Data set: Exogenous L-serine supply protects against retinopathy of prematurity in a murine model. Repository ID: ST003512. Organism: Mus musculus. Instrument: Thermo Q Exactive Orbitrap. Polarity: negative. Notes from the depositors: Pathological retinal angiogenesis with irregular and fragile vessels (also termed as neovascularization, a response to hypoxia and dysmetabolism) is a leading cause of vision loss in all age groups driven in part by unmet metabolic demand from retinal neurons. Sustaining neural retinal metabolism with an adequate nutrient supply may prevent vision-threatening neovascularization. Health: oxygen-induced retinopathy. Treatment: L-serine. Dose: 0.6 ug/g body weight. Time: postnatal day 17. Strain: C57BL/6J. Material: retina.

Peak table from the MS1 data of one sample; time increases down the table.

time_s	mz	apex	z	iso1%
386	219.099	1.4e4	-	-
386	78.385	1.4e4	-	-
386	123.038	1.3e4	-	-
386	227.067	1.2e4	-	-
386	96.044	1.2e4	-	-
387	173.956	3.5e4	-	-
387	174.953	2.2e4	-	-
387	155.945	2.1e4	-	-
387	139.006	2.0e4	-	-
387	134.054	2.0e4	-	-
387	274.111	1.4e4	-	-
387	100.984	1.4e4	-	-
387	134.972	1.2e4	-	-
389	214.091	1.2e4	-	-
390	106.020	7.8e4	-	-
390	117.019	5.8e4	-	-
390	135.030	4.2e4	-	-
390	107.015	2.8e4	-	-
390	109.051	1.8e4	-	-
390	161.053	1.1e4	-	-
391	106.059	8.6e4	-	-
392	94.996	2.2e4	-	-
392	218.160	1.8e4	-	-
394	134.863	1.8e4	-	-
394	285.270	1.5e4	-	-
395	339.049	3.1e4	-	-
397	135.030	4.2e4	-	-
397	199.097	1.5e4	-	-
397	122.023	1.3e4	-	-
397	484.153	1.2e4	-	-
397	175.097	1.2e4	-	-
397	276.099	1.2e4	-	-
397	244.119	1.2e4	-	-
398	180.032	7.1e4	-	-
399	111.039	3.5e4	-	-
399	153.029	1.3e4	-	-
399	396.070	1.2e4	-	-
400	112.015	1.8e4	-	-
400	140.034	1.3e4	-	-
400	542.224	1.1e4	-	-
402	509.112	3.3e4	1	26
402	166.053	3.3e4	-	-
402	309.111	2.4e4	-	-
402	495.116	2.1e4	-	-
402	410.122	1.2e4	-	-
403	583.268	5.6e4	-	-
403	73.028	2.1e4	-	-
404	125.899	3.5e4	-	-
404	111.040	2.8e4	-	-
404	94.963	2.1e4	-	-
404	121.028	1.3e4	-	-
405	110.023	5.4e4	-	-
405	110.997	3.5e4	-	-
405	425.012	1.8e4	-	-
405	163.069	1.1e4	-	-
407	281.035	4.0e4	-	-
407	132.866	2.9e4	-	-
407	281.017	2.3e4	-	-
407	127.896	1.4e4	-	-
408	89.007	8.8e4	-	-
408	541.221	3.3e4	-	-
408	169.016	3.0e4	-	-
409	265.043	9.1e4	1	13
409	569.252	7.4e4	1	29
409	341.078	2.8e4	-	-
409	303.028	2.8e4	-	-
409	205.831	2.2e4	-	-
409	584.271	1.8e4	-	-
409	100.984	1.7e4	-	-
411	555.237	8.5e4	1	28
411	381.005	6.3e4	-	-
411	223.038	5.8e4	-	-
411	239.058	5.3e4	-	-
411	130.049	4.8e4	-	-
411	333.093	2.9e4	-	-
411	212.833	2.7e4	-	-
411	305.035	2.5e4	-	-
411	78.384	2.0e4	-	-
411	310.034	1.4e4	-	-
412	192.021	4.0e4	-	-
412	78.385	2.6e4	-	-
412	435.088	2.0e4	-	-
412	198.863	1.8e4	-	-
412	67.333	1.6e4	-	-
414	71.013	8.2e4	-	-
414	134.046	6.2e4	-	-
414	203.833	2.6e4	-	-
414	88.489	2.3e4	-	-
414	67.638	1.8e4	-	-
414	157.315	1.7e4	-	-
414	134.864	1.3e4	-	-
414	193.022	1.2e4	-	-
416	117.019	5.7e4	-	-
416	235.038	5.1e4	-	-
416	169.050	4.7e4	-	-
416	328.044	4.4e4	-	-
416	194.938	3.6e4	-	-
416	84.711	3.4e4	-	-
416	174.953	3.2e4	-	-
416	78.385	3.2e4	-	-
